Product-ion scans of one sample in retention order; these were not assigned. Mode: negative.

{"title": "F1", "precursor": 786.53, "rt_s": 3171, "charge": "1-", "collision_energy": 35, "moz": [699.42, 419.27, 283.31, 417.21, 415.21], "h": [100, 14, 5, 5, 4]}

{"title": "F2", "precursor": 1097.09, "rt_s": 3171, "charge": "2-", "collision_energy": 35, "moz": [1075.09, 1053.15], "h": [100, 44]}

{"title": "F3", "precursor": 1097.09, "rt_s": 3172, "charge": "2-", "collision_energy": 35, "moz": [1074.97, 1052.98], "h": [100, 55]}

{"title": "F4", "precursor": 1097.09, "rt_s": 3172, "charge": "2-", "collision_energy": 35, "moz": [1075.63, 1053.37, 1075.02, 1054.07], "h": [100, 75, 70, 5]}

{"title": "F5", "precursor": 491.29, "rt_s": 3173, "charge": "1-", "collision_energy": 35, "moz": [329.37, 311.29, 293.35, 473.33, 391.21, 313.43, 455.07, 229.17, 445.23, 330.19, 456.20], "h": [100, 26, 26, 21, 13, 11, 8, 6, 5, 4, 4]}

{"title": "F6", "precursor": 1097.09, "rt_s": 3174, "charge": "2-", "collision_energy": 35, "moz": [1075.47, 1053.61], "h": [100, 48]}

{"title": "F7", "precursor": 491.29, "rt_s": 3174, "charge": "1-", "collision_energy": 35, "moz": [329.26, 293.24, 473.31, 311.27, 313.33, 391.45, 229.13, 330.41, 445.38, 456.27, 431.29], "h": [100, 46, 22, 22, 18, 13, 8, 7, 6, 5, 4]}

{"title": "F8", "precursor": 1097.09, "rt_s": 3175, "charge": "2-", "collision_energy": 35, "moz": [1075.94, 1053.90], "h": [100, 43]}

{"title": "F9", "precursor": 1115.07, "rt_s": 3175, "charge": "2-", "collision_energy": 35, "moz": [1013.38, 1097.37, 1996.82, 629.06, 1972.95, 1915.23, 1896.95, 1362.65, 820.71, 1063.41, 1994.37, 980.38, 1032.66, 1053.49, 905.95, 1096.28], "h": [100, 98, 91, 85, 76, 74, 50, 40, 39, 37, 30, 29, 27, 27, 21, 17]}

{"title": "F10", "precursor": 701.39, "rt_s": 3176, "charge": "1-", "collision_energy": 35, "moz": [521.17, 657.30, 683.32, 418.11, 565.36, 503.30, 605.48, 461.29, 421.86, 525.46, 652.81, 284.68, 654.82, 524.35, 369.13, 664.09, 443.51, 431.17, 419.30, 625.08, 511.25, 665.24, 281.43, 283.39, 483.13, 434.19, 449.15, 415.37], "h": [100, 73, 72, 53, 44, 40, 37, 36, 30, 30, 30, 29, 29, 29, 26, 26, 25, 22, 18, 17, 17, 14, 14, 14, 11, 11, 11, 11]}

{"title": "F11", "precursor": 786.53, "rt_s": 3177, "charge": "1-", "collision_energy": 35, "moz": [699.42, 700.51, 419.33, 417.27, 281.40, 283.34, 420.33], "h": [100, 65, 12, 11, 5, 4, 4]}

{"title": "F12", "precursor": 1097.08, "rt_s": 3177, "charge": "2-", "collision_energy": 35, "moz": [1076.02, 1054.09, 1075.41], "h": [100, 54, 9]}

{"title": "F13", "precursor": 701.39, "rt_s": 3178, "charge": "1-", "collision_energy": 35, "moz": [461.02, 521.26, 683.10, 664.97, 443.53, 657.53, 467.12, 619.16, 431.44, 522.06, 636.51, 479.13, 503.50, 419.72, 438.58, 485.04, 449.04, 664.22, 611.62, 621.06, 396.67, 417.35, 575.67, 620.30, 436.10, 569.38, 670.47, 401.33], "h": [100, 82, 50, 36, 32, 26, 19, 16, 14, 14, 14, 13, 13, 12, 12, 12, 12, 10, 10, 9, 8, 8, 8, 8, 8, 8, 8, 7]}

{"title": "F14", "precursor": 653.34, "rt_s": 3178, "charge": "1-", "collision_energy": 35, "moz": [491.29, 635.50, 311.22, 473.24, 221.03, 329.48, 515.45, 607.20, 353.25, 262.77, 511.33, 593.26, 479.11, 401.40, 609.04, 345.32, 611.27, 336.29, 293.04, 591.05, 449.50, 522.59, 335.34, 383.13, 549.49, 539.22, 411.26, 353.98], "h": [100, 82, 63, 46, 35, 34, 26, 17, 16, 16, 15, 15, 11, 10, 10, 9, 8, 7, 6, 6, 6, 6, 6, 5, 5, 5, 5, 5]}

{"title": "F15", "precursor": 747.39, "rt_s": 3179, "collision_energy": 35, "moz": [687.62, 666.47], "h": [100, 4]}

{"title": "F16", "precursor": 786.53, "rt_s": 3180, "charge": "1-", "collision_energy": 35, "moz": [699.47, 700.44, 419.38, 283.40, 420.39, 417.30, 281.21, 418.30], "h": [100, 87, 17, 6, 6, 5, 5, 4]}

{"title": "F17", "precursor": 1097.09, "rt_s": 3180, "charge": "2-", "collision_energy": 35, "moz": [1076.09, 1053.98, 1054.63], "h": [100, 40, 6]}

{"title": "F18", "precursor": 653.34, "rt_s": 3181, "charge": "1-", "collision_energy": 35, "moz": [635.29, 491.44, 311.34, 606.87, 329.33, 473.43, 335.33, 220.99, 353.88, 594.68, 413.20, 636.57, 591.78, 587.95, 201.17, 608.95, 563.43, 627.71, 293.28, 607.50, 312.25, 345.15, 383.08, 533.40, 231.47, 478.37, 527.61, 265.08], "h": [100, 92, 38, 32, 29, 27, 23, 22, 21, 18, 17, 16, 12, 11, 11, 10, 10, 9, 9, 9, 8, 7, 7, 7, 7, 6, 6, 5]}

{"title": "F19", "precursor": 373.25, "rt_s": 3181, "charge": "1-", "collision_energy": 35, "moz": [243.19, 300.18, 225.11, 286.30, 227.19, 237.10, 344.30, 355.20, 164.14], "h": [100, 77, 40, 28, 28, 20, 12, 12, 5]}

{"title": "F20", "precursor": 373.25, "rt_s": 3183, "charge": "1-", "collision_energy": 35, "moz": [243.25, 300.17, 225.11, 286.18, 227.13, 237.09, 355.23, 344.19, 241.20, 128.95, 329.17, 196.07, 250.19, 176.17, 356.29, 269.35, 138.02], "h": [100, 88, 32, 29, 24, 24, 16, 9, 6, 5, 5, 5, 4, 4, 4, 4, 4]}

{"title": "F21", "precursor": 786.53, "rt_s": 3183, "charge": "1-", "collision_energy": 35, "moz": [699.47, 700.42, 419.38, 417.33, 418.49, 283.18, 281.24, 420.32], "h": [100, 99, 16, 8, 6, 5, 5, 4]}

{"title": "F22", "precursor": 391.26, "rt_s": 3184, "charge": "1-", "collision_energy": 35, "moz": [373.26, 345.20], "h": [100, 5]}

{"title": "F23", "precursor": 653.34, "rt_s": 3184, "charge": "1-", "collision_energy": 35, "moz": [491.35, 635.31, 221.05, 473.33, 311.25, 617.35, 329.39, 607.51, 636.01, 403.07, 615.25, 564.75, 545.30, 639.19, 441.50, 335.37, 263.14, 596.46, 492.50, 474.64, 609.38, 532.04, 355.75, 590.14, 551.54, 577.94, 293.45, 401.18], "h": [100, 59, 53, 47, 40, 30, 26, 21, 17, 15, 14, 14, 10, 9, 9, 9, 9, 8, 8, 7, 7, 7, 6, 6, 6, 6, 6, 5]}

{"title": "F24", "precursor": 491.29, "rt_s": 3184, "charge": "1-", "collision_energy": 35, "moz": [293.25, 329.28, 311.25, 330.38, 294.30, 473.37, 312.29, 456.17, 474.33, 211.07, 313.47, 454.18, 446.23, 432.33], "h": [100, 92, 57, 47, 36, 27, 24, 15, 14, 9, 8, 7, 6, 4]}

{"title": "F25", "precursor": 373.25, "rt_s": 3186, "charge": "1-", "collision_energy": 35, "moz": [243.15, 300.30, 225.15, 237.21, 286.26, 227.20, 355.24, 344.35, 138.02, 241.18, 269.28, 196.09], "h": [100, 74, 27, 26, 19, 18, 14, 9, 5, 4, 4, 4]}

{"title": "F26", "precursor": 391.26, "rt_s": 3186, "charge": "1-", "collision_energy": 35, "moz": [373.34], "h": [100]}

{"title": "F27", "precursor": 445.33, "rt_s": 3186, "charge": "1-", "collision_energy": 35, "moz": [399.36], "h": [100]}

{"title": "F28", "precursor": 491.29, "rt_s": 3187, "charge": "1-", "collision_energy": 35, "moz": [293.25, 329.31, 330.39, 294.29, 311.24, 312.36, 474.33, 456.13, 473.51, 432.04, 454.11, 402.23, 313.45, 211.11, 446.08, 314.28], "h": [100, 79, 76, 62, 48, 40, 37, 23, 18, 13, 12, 10, 9, 7, 6, 6]}

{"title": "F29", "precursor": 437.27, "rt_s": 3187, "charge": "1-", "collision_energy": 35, "moz": [391.16, 401.21, 373.39, 347.21, 419.72], "h": [100, 12, 8, 6, 5]}

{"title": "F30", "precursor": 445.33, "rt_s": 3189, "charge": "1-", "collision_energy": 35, "moz": [399.35], "h": [100]}

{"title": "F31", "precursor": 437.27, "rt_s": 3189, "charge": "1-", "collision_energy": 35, "moz": [391.20, 373.47, 347.24, 402.17, 419.21], "h": [100, 19, 6, 5, 5]}

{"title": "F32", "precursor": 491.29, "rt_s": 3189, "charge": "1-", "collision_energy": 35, "moz": [293.32, 329.27, 294.34, 330.30, 312.25, 311.25, 474.34, 456.21, 473.30, 432.45, 454.37, 313.35], "h": [100, 50, 42, 40, 35, 33, 31, 24, 16, 7, 6, 5]}

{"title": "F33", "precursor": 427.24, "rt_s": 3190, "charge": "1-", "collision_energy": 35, "moz": [373.36, 391.10, 392.06, 381.44], "h": [100, 55, 8, 5]}

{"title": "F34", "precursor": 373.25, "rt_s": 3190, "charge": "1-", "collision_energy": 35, "moz": [244.24, 301.19, 243.20, 300.25, 225.19, 355.94, 338.06, 226.14, 287.24, 237.10, 227.16, 238.16, 286.22, 345.25, 330.27, 336.06, 176.05, 228.17, 357.36, 337.18, 239.32, 197.04, 354.42, 327.97, 129.02, 356.75], "h": [100, 69, 50, 37, 35, 32, 21, 20, 18, 17, 16, 16, 12, 11, 9, 9, 7, 7, 6, 6, 6, 5, 5, 5, 5, 4]}

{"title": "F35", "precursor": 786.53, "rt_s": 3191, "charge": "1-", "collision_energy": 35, "moz": [699.48, 419.37, 417.29, 281.22, 283.39], "h": [100, 12, 8, 5, 5]}

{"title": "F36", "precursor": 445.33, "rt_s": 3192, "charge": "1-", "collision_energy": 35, "moz": [399.35], "h": [100]}

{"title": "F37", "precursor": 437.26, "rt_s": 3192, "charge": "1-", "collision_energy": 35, "moz": [391.12, 373.45, 401.36, 347.32, 419.13, 400.17], "h": [100, 12, 9, 6, 5, 4]}

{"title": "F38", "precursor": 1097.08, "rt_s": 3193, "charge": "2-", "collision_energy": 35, "moz": [1075.14, 1053.05, 1053.66], "h": [100, 40, 13]}

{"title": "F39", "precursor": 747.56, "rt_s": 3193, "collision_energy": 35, "moz": [687.65], "h": [100]}

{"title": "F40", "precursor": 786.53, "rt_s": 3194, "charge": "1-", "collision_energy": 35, "moz": [699.41, 419.26, 417.30, 283.31], "h": [100, 13, 8, 7]}

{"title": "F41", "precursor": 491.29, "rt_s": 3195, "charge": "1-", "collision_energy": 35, "moz": [293.25, 329.29, 311.26, 473.38, 431.33, 401.08, 313.28, 445.33, 455.27, 472.58], "h": [100, 96, 55, 22, 12, 9, 8, 8, 7, 5]}

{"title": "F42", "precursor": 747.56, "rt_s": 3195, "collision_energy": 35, "moz": [687.61, 726.08], "h": [100, 5]}

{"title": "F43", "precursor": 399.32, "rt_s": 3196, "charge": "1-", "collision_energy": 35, "moz": [363.27, 287.29, 257.28, 381.26, 364.17, 269.17, 353.01, 320.13, 283.41], "h": [100, 80, 66, 61, 30, 18, 8, 6, 5]}

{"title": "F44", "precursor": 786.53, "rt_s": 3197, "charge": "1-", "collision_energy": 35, "moz": [699.50, 419.35, 417.32, 437.24, 283.36], "h": [100, 15, 6, 5, 4]}

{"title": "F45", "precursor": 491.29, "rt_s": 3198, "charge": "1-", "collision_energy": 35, "moz": [293.23, 329.28, 311.26, 473.30, 401.36, 431.26, 294.17, 330.36, 211.09], "h": [100, 87, 52, 33, 8, 6, 5, 5, 5]}

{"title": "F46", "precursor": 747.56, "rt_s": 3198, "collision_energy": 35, "moz": [687.67], "h": [100]}

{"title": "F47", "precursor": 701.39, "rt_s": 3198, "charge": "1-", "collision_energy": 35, "moz": [682.98, 443.46, 503.04, 665.43, 655.18, 521.06, 485.33, 449.22, 527.34, 641.35, 279.41, 478.18, 564.34, 419.21, 636.58, 625.02, 415.09, 438.37, 671.30, 520.12, 619.62, 281.49, 609.51, 611.32, 686.54, 280.18, 635.20, 312.92], "h": [100, 57, 45, 44, 40, 39, 24, 23, 23, 22, 22, 21, 20, 18, 18, 17, 16, 15, 14, 14, 13, 13, 13, 12, 11, 11, 11, 10]}

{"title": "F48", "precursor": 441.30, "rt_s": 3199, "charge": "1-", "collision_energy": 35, "moz": [395.36, 377.39, 406.18, 241.18, 223.34, 423.12, 413.32, 381.30, 423.98, 361.37], "h": [100, 72, 34, 26, 25, 17, 12, 5, 5, 4]}

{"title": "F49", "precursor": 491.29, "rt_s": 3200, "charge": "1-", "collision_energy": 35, "moz": [293.27, 329.29, 311.24, 473.30, 401.19, 431.18, 229.23, 294.31], "h": [100, 88, 37, 28, 8, 7, 4, 4]}

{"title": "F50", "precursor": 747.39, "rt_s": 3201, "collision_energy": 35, "moz": [687.61], "h": [100]}

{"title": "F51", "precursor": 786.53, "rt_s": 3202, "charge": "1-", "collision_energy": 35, "moz": [700.44, 701.45, 699.32, 420.26, 419.26], "h": [100, 40, 9, 9, 6]}

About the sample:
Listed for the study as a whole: food metagenome, blank sample
Instrument: LTQ-FT (Thermo Fisher Scientific)
Sample: organism: food metagenome; food: Bread
Dataset: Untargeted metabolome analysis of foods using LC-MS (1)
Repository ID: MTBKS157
